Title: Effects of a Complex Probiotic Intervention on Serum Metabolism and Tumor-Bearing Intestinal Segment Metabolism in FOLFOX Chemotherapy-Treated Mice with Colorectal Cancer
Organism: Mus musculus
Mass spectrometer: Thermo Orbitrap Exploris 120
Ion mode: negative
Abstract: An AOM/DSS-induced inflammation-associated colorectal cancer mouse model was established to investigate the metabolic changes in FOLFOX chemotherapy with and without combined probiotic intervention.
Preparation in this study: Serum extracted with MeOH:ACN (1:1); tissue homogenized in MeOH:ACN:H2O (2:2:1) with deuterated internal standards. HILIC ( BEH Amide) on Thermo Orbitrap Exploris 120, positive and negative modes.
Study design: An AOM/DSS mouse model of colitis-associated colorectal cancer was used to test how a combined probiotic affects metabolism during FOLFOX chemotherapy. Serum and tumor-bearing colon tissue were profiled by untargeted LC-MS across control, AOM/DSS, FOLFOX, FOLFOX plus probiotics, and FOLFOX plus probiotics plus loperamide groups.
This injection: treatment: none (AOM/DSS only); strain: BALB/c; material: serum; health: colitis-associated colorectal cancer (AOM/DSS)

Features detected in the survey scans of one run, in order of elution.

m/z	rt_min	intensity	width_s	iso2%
309.170	2.33	5.2e4	6	-
666.324	2.33	3.5e4	3	-
194.045	2.33	3.4e4	4	-
265.180	2.33	2.9e4	5	-
185.154	2.33	2.1e4	19	-
230.996	2.34	1.3e6	4	4
277.073	2.34	2.4e5	11	-
245.092	2.34	8.2e4	17	-
252.978	2.34	8.0e4	4	-
353.929	2.34	7.2e4	3	-
276.076	2.34	6.4e4	12	-
268.952	2.34	5.4e4	4	-
410.200	2.34	5.3e4	4	-
241.144	2.34	4.2e4	5	-
337.955	2.34	3.8e4	3	-
274.104	2.34	3.3e4	8	-
357.135	2.34	2.9e4	4	-
269.087	2.34	2.3e4	11	-
114.936	2.34	1.9e4	11	-
267.159	2.35	1.0e5	6	-
345.137	2.35	3.8e4	6	-
281.139	2.35	2.6e4	3	-
269.175	2.37	4.7e5	5	-
223.170	2.37	8.3e4	5	-
686.329	2.37	7.2e4	3	-
662.329	2.38	1.2e5	3	-
255.214	2.38	2.6e4	11	-
325.201	2.38	2.4e4	6	-
246.087	2.38	2.2e4	7	-
257.175	2.39	3.6e5	6	-
364.212	2.39	5.2e4	3	-
222.951	2.39	4.5e4	27	-
283.077	2.40	1.0e6	6	2
295.154	2.40	6.8e4	5	-
638.329	2.40	5.6e4	3	-
243.054	2.40	4.3e4	7	-
192.958	2.40	2.7e4	21	-
221.800	2.40	2.0e4	7	-
215.032	2.42	9.8e5	8	33
188.082	2.42	7.7e5	5	-
256.058	2.42	3.9e5	4	36
386.200	2.42	2.0e5	3	-
119.947	2.42	1.1e5	12	-
267.123	2.42	2.0e4	5	-
251.078	2.43	1.0e5	5	-
258.074	2.43	8.9e4	4	-
525.033	2.43	5.6e4	4	-
222.098	2.43	4.7e4	4	-
273.090	2.43	4.2e4	4	-
319.139	2.43	3.9e4	4	-
144.102	2.43	2.8e4	4	-
317.074	2.43	2.3e4	7	-
175.097	2.43	2.1e4	4	-
103.035	2.44	9.8e5	7	-
242.051	2.44	5.7e5	10	-
643.287	2.44	4.5e5	2	-
285.093	2.44	2.0e5	4	-
236.078	2.44	7.3e4	4	-
367.104	2.44	5.8e4	8	-
261.087	2.44	5.2e4	3	-
224.803	2.44	2.3e4	16	-
299.073	2.44	2.3e4	4	-
120.020	2.44	2.1e4	11	-
130.050	2.45	4.3e5	4	-
384.184	2.45	3.8e5	3	-
109.040	2.45	2.7e5	19	-
253.092	2.45	2.5e5	4	-
132.867	2.45	2.3e5	13	-
704.265	2.45	2.3e5	3	-
701.290	2.45	1.9e5	3	-
720.238	2.45	1.8e5	3	-
206.049	2.45	1.7e5	3	-
193.071	2.45	1.5e5	4	-
255.159	2.45	1.2e5	8	-
336.071	2.45	7.3e4	3	-
117.055	2.45	4.1e4	7	-
228.062	2.45	3.7e4	4	-
211.170	2.45	3.3e4	7	-
240.046	2.45	3.0e4	19	-
249.149	2.45	2.4e4	4	-
173.008	2.45	2.1e4	16	-
118.014	2.45	2.0e4	5	-
161.035	2.45	1.9e4	13	-
599.318	2.46	2.4e5	3	-
537.232	2.46	1.0e5	3	-
188.092	2.46	3.7e4	4	-
251.095	2.46	3.1e4	6	-
515.240	2.48	3.1e4	5	-
595.287	2.49	1.4e6	3	-
261.006	2.49	6.1e4	6	-
244.896	2.49	3.0e4	15	-
491.336	2.49	2.0e4	5	-
103.035	2.50	1.2e6	4	-
382.168	2.52	9.7e4	2	-
299.185	2.52	8.2e4	4	-
359.150	2.52	5.8e4	3	-
544.266	2.52	5.1e4	8	-
105.989	2.52	4.0e4	6	-
235.953	2.52	3.7e4	10	-
135.971	2.52	2.6e4	23	-
197.118	2.52	2.3e4	9	-
701.289	2.53	8.5e5	3	-
341.083	2.53	7.2e5	10	3
704.264	2.53	5.9e5	3	-
717.263	2.53	4.7e5	3	-
109.040	2.53	3.6e5	13	-
204.029	2.53	3.4e5	4	-
720.238	2.53	3.2e5	3	-
134.894	2.53	3.1e5	5	-
102.038	2.53	2.8e5	10	-
677.245	2.53	2.7e5	2	-
181.000	2.53	2.7e5	4	-
123.902	2.53	2.6e5	24	-
327.217	2.53	2.6e5	4	-
314.064	2.53	2.4e5	4	31
73.029	2.53	2.3e5	4	-
106.041	2.53	2.2e5	29	-
360.184	2.53	2.2e5	2	-
194.905	2.53	2.1e5	3	-
212.023	2.53	2.1e5	3	-
160.040	2.53	2.0e5	5	-
155.001	2.53	1.9e5	45	-
165.005	2.53	1.8e5	4	-
139.026	2.53	1.7e5	3	-
134.865	2.53	1.7e5	13	-
214.108	2.53	1.7e5	10	-
253.144	2.53	1.5e5	4	-
395.099	2.53	1.5e5	3	-
254.014	2.53	1.5e5	30	-
283.067	2.53	1.4e5	3	-
96.020	2.53	1.4e5	3	-
245.092	2.53	1.4e5	3	-
229.065	2.53	1.3e5	3	-
140.010	2.53	1.3e5	4	-
267.993	2.53	1.3e5	5	-
298.069	2.53	1.2e5	4	-
159.056	2.53	1.2e5	6	-
211.108	2.53	1.2e5	4	-
184.012	2.53	1.2e5	3	-
125.900	2.53	1.1e5	20	-
248.092	2.53	1.1e5	3	-
232.064	2.53	1.0e5	3	-
136.891	2.53	9.8e4	5	-
95.025	2.53	9.4e4	5	-
356.170	2.53	8.7e4	4	-
425.123	2.53	8.4e4	6	-
398.122	2.53	8.0e4	3	-
71.014	2.53	7.4e4	3	-
136.862	2.53	7.4e4	4	-
205.028	2.53	7.3e4	4	-
805.214	2.53	6.8e4	3	-
706.273	2.53	6.7e4	3	-
90.009	2.53	6.5e4	3	-
89.020	2.53	6.0e4	4	-
169.833	2.53	6.0e4	3	-
207.138	2.53	6.0e4	3	-
89.028	2.53	5.9e4	5	-
300.951	2.53	5.7e4	4	-
97.004	2.53	5.6e4	2	-
254.114	2.53	5.5e4	4	-
274.103	2.53	5.1e4	4	-
122.975	2.53	5.1e4	4	-
82.954	2.53	4.6e4	4	-
171.040	2.53	4.6e4	4	-
158.938	2.53	4.3e4	4	-
102.031	2.53	4.3e4	10	-
228.992	2.53	4.0e4	5	-
251.128	2.53	3.8e4	3	-
126.905	2.53	3.7e4	5	-
220.031	2.53	3.5e4	5	-
311.185	2.53	3.1e4	3	-
235.120	2.53	3.0e4	21	-
325.183	2.53	3.0e4	6	-
239.128	2.53	3.0e4	9	-
138.987	2.53	3.0e4	21	-
82.029	2.53	2.9e4	2	-
231.978	2.53	2.9e4	22	-
101.060	2.53	2.7e4	8	-
265.074	2.53	2.6e4	19	-
267.025	2.53	2.5e4	4	-
267.090	2.53	2.5e4	21	-
134.047	2.53	2.5e4	16	-
389.020	2.53	2.5e4	3	-
242.220	2.53	2.4e4	19	-
128.071	2.53	2.4e4	6	-
242.014	2.53	2.4e4	10	-
211.133	2.53	2.2e4	9	-
236.952	2.53	2.0e4	7	-
358.168	2.54	1.2e6	3	-
75.008	2.54	2.7e5	8	-
297.170	2.54	1.4e5	3	-
617.271	2.54	1.3e5	5	-
145.014	2.54	1.1e5	6	-
330.031	2.54	8.8e4	6	-
205.122	2.54	8.1e4	4	-
200.042	2.54	6.8e4	4	-
206.045	2.54	6.0e4	4	-
249.112	2.54	5.7e4	4	-
170.833	2.54	5.0e4	4	-
260.077	2.54	4.9e4	11	-
157.036	2.54	4.5e4	4	-
143.021	2.54	3.7e4	11	-
158.020	2.54	3.6e4	4	-
283.967	2.54	3.0e4	4	-
168.836	2.54	2.8e4	4	-
209.154	2.54	2.7e4	5	-
143.071	2.54	2.6e4	33	-
171.138	2.54	2.6e4	19	-
263.037	2.54	2.6e4	4	-
99.021	2.54	2.4e4	7	-
193.025	2.54	2.2e4	19	-
208.934	2.54	2.1e4	5	-
485.067	2.54	2.1e4	25	-
173.026	2.55	2.6e5	4	-
215.082	2.55	1.1e5	3	-
197.807	2.55	7.5e4	4	-
159.010	2.55	5.8e4	3	-
172.029	2.55	5.6e4	4	-
236.991	2.55	2.0e4	4	-
266.041	2.56	2.4e4	5	-
325.088	2.57	6.2e5	7	-
243.159	2.57	1.6e5	4	-
203.045	2.57	1.5e5	6	-
572.291	2.57	1.3e5	3	-
316.087	2.57	1.1e5	3	-
402.088	2.57	3.5e4	6	-
348.041	2.57	2.3e4	5	-
258.046	2.57	1.9e4	5	-
322.060	2.59	1.7e5	4	-
299.081	2.59	9.3e4	3	-
262.048	2.59	6.8e4	5	-
404.062	2.59	5.3e4	4	-
87.045	2.59	3.7e4	8	-
340.032	2.59	2.7e4	4	-
171.997	2.59	2.5e4	3	-
160.061	2.60	1.2e6	3	-
119.034	2.60	9.0e5	2	-
101.024	2.60	5.0e5	5	-
249.048	2.60	3.7e5	4	-
246.074	2.60	2.5e5	4	-
356.152	2.60	2.4e5	3	-
351.131	2.60	5.9e4	3	-
216.087	2.60	5.0e4	3	-
265.022	2.60	4.6e4	3	-
217.052	2.60	2.9e4	3	-
313.113	2.60	2.6e4	6	-
228.083	2.61	5.2e5	4	-
385.160	2.61	4.5e5	3	-
330.166	2.61	4.1e5	3	-
327.191	2.61	1.9e5	3	-
256.058	2.61	1.5e5	4	-
340.123	2.61	1.4e5	3	-
175.097	2.61	1.2e5	3	-
432.249	2.61	1.0e5	3	-
241.038	2.61	9.9e4	3	-
174.076	2.61	9.4e4	3	-
143.991	2.61	8.6e4	10	-
304.033	2.61	7.0e4	3	-
427.171	2.61	6.4e4	3	-
331.155	2.61	5.2e4	5	-
198.089	2.61	5.0e4	4	-
361.070	2.61	4.9e4	4	-
204.079	2.61	4.6e4	3	-
285.129	2.61	4.0e4	3	-
297.279	2.61	4.0e4	38	-
220.082	2.61	3.9e4	5	-
210.016	2.61	3.8e4	5	-
360.145	2.61	3.8e4	3	-
140.035	2.61	3.3e4	8	-
157.025	2.61	3.0e4	7	-
352.212	2.61	3.0e4	28	-
201.064	2.61	2.8e4	4	-
175.035	2.61	2.4e4	5	-
451.089	2.61	2.1e4	3	-
366.202	2.62	4.0e5	3	-
307.083	2.62	3.8e5	5	-
369.176	2.62	3.1e5	3	-
212.090	2.62	2.8e5	3	-
293.207	2.62	2.8e5	3	-
288.075	2.62	2.5e5	5	-
319.090	2.62	2.4e5	3	-
383.145	2.62	2.4e5	3	-
285.084	2.62	2.3e5	4	-
113.024	2.62	2.1e5	3	-
460.184	2.62	2.1e5	3	-
87.020	2.62	2.0e5	5	-
159.040	2.62	1.8e5	7	-
286.964	2.62	1.7e5	3	-
299.097	2.62	1.5e5	4	-
365.088	2.62	1.4e5	5	-
288.059	2.62	1.4e5	4	-
234.998	2.62	1.2e5	3	-
269.087	2.62	1.2e5	3	-
291.094	2.62	1.2e5	4	-
215.108	2.62	1.2e5	3	-
278.087	2.62	1.1e5	10	-
200.092	2.62	1.1e5	6	-
296.226	2.62	1.0e5	3	-
288.962	2.62	9.4e4	3	-
197.092	2.62	9.3e4	10	-
228.063	2.62	9.2e4	6	-
158.081	2.62	8.8e4	4	-
306.087	2.62	8.6e4	4	-
177.040	2.62	8.4e4	5	-
301.058	2.62	8.4e4	3	-
374.144	2.62	7.7e4	5	-
272.098	2.62	7.4e4	5	-
342.157	2.62	7.3e4	3	-
225.064	2.62	7.0e4	4	-
255.071	2.62	6.7e4	3	-
379.066	2.62	6.1e4	2	-
208.118	2.62	5.9e4	3	-
131.084	2.62	5.9e4	3	-
262.092	2.62	5.8e4	4	-
244.082	2.62	5.7e4	8	-
276.076	2.62	5.3e4	5	-
281.255	2.62	4.9e4	5	-
323.040	2.62	4.4e4	3	-
215.064	2.62	4.4e4	8	-
383.064	2.62	4.2e4	3	-
382.115	2.62	3.9e4	4	-
455.219	2.62	3.1e4	10	-
275.117	2.62	2.9e4	5	-
199.010	2.62	2.2e4	5	-
149.944	2.62	1.9e4	12	-
179.055	2.63	1.6e6	5	-
366.108	2.63	1.6e6	4	-
252.062	2.63	4.5e5	7	-
188.082	2.63	3.3e5	5	-
310.150	2.63	3.2e5	3	-
277.073	2.63	2.2e5	5	-
333.058	2.63	2.1e5	3	-
165.033	2.63	1.7e5	3	-
267.082	2.63	1.4e5	4	-
359.118	2.63	1.3e5	4	-
99.008	2.63	1.2e5	5	-
313.168	2.63	1.2e5	3	-
71.014	2.63	1.1e5	5	-
237.972	2.63	9.3e4	4	-
209.066	2.63	8.6e4	6	-
263.057	2.63	8.5e4	4	-
324.092	2.63	7.8e4	5	-
410.146	2.63	7.8e4	3	-
154.062	2.63	7.2e4	4	-
253.056	2.63	6.5e4	4	-
173.048	2.63	6.4e4	5	-
217.061	2.63	6.3e4	5	-
325.160	2.63	5.5e4	3	-
147.029	2.63	4.8e4	6	-
335.078	2.63	4.6e4	4	-
253.946	2.63	4.5e4	3	-
337.093	2.63	4.3e4	5	-
255.249	2.63	4.3e4	42	-
364.092	2.63	4.2e4	4	-
342.118	2.63	4.0e4	3	-
186.076	2.63	3.6e4	5	-
89.027	2.63	3.6e4	8	-
113.035	2.63	3.5e4	10	-
172.957	2.63	3.5e4	18	-
72.993	2.63	3.3e4	4	-
158.045	2.63	2.9e4	6	-
163.024	2.63	2.9e4	5	-
159.029	2.63	2.9e4	9	-
283.284	2.63	2.4e4	30	-
221.800	2.63	2.4e4	9	-
239.128	2.63	2.3e4	7	-
207.004	2.63	2.3e4	30	-
306.048	2.63	2.2e4	3	-
380.099	2.63	2.1e4	3	-
110.044	2.63	2.1e4	26	-
331.125	2.63	2.0e4	7	-
398.165	2.64	7.8e5	3	-
176.092	2.64	5.6e5	3	-
283.029	2.64	3.1e5	5	-
193.035	2.64	2.9e5	5	-
384.197	2.64	9.0e4	3	-
473.238	2.64	8.8e4	5	-
282.032	2.64	7.9e4	3	-
185.012	2.64	7.3e4	3	-
207.077	2.64	6.9e4	3	-
235.083	2.64	6.3e4	6	-
300.106	2.64	6.3e4	3	-
190.050	2.64	5.6e4	3	-
325.076	2.64	4.9e4	4	-
205.052	2.64	4.4e4	4	-
195.050	2.64	4.1e4	5	-
387.139	2.64	4.0e4	3	-
172.040	2.64	2.3e4	3	-
223.797	2.64	2.2e4	6	-
173.104	2.64	2.2e4	10	-
295.263	2.64	2.2e4	11	-
102.019	2.64	2.0e4	4	-
281.098	2.65	8.2e5	3	-
397.114	2.65	3.3e5	5	-
303.080	2.65	1.6e5	3	-
128.071	2.65	1.5e5	4	-
322.076	2.65	1.0e5	3	-
428.176	2.65	1.0e5	3	-
396.118	2.65	9.9e4	5	-
247.039	2.65	9.8e4	6	-
